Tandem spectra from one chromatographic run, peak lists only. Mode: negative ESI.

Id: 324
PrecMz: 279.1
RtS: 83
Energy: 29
mz: [110.9, 243.0, 243.9]
intensity: [59, 1000, 42]

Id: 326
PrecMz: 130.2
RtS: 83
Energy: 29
mz: [128.9, 129.9]
intensity: [25, 1000]

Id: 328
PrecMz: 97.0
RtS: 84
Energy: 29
mz: [52.7, 96.8]
intensity: [22, 1000]

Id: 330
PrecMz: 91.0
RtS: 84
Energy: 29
mz: [60.9, 70.9, 90.7]
intensity: [2, 1, 1000]

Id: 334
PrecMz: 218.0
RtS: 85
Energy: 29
mz: [87.8, 146.0]
intensity: [1000, 79]

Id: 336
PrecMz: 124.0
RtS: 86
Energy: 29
mz: [61.7, 79.2, 79.8, 103.9, 104.8, 123.8]
intensity: [1000, 246, 587, 70, 106, 287]

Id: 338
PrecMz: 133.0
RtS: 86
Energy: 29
mz: [114.9, 132.9]
intensity: [8, 1000]

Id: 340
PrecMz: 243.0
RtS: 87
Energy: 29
mz: [96.8, 162.8, 170.9]
intensity: [61, 924, 1000]

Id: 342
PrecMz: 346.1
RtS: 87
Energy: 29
mz: [210.8, 211.9]
intensity: [1000, 52]

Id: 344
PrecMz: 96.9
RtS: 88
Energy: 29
mz: [52.7, 96.7]
intensity: [25, 1000]

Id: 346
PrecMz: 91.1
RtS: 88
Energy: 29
mz: [70.9, 71.9, 90.8]
intensity: [4, 1, 1000]

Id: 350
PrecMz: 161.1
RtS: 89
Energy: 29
mz: [58.8, 72.8, 82.8, 88.9, 96.8, 98.6, 100.9, 112.8, 114.9, 116.7, 130.9, 132.8, 142.9, 161.1]
intensity: [91, 180, 61, 140, 96, 57, 292, 184, 78, 1000, 446, 241, 188, 90]

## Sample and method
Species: Nicotiana tabacum
Sample: method: LC-MS negative ion mode, Thermo LTQ; material: leaf; strain: White Burley
Dataset: M-CMV infected Nicotiana tabacum
Accession: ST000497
